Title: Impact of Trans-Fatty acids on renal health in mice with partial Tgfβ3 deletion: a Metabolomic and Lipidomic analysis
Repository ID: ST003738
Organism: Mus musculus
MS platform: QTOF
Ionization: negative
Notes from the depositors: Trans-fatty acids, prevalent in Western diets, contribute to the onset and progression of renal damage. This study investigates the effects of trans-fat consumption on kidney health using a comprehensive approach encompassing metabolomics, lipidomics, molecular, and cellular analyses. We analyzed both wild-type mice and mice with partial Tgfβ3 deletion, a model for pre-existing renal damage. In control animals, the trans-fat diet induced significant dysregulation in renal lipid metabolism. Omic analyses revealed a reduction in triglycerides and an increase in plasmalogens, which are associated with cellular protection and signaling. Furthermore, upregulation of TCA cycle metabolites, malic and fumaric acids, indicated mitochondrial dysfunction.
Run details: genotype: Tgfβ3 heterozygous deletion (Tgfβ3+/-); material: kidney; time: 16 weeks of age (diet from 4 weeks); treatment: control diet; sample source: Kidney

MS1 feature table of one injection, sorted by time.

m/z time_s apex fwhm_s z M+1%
379.156 107 2.2e3 7 1 27
241.065 107 9.5e2 9 - -
529.306 108 2.5e3 6 1 31
573.332 108 1.6e3 6 1 37
617.359 108 9.2e2 5 - -
128.975 108 8.9e2 106 - -
248.081 109 2.7e3 49 - -
184.004 109 1.4e3 29 - -
184.017 109 1.0e3 8 - -
197.028 111 1.7e3 13 - -
281.249 112 2.0e3 9 - -
120.939 115 8.8e2 175 - -
180.918 116 1.2e3 13 - -
459.275 117 1.1e3 6 - -
361.167 118 1.2e3 8 - -
619.290 119 1.7e3 8 - -
249.978 121 9.5e2 52 - -
291.200 122 3.2e3 8 1 20
164.929 122 1.7e3 74 - -
61.989 123 1.5e3 34 - -
386.237 124 1.2e3 7 - -
248.582 125 8.6e2 59 - -
531.273 126 2.0e3 7 1 35
410.238 126 1.6e3 7 - -
183.012 128 3.2e3 8 - -
393.172 128 3.2e3 8 1 33
538.315 129 2.4e3 11 - -
304.237 131 1.7e3 7 - -
478.292 131 1.1e3 19 - -
299.260 132 1.6e3 10 - -
235.925 134 1.3e3 39 - -
239.905 135 1.2e3 112 - -
362.237 136 1.8e3 6 - -
592.265 138 3.4e3 6 1 29
327.233 138 3.1e3 20 - -
624.202 138 1.6e3 6 - -
669.201 138 1.1e3 8 - -
622.251 139 9.8e2 8 - -
660.255 139 8.5e2 15 - -
520.386 140 1.0e3 6 - -
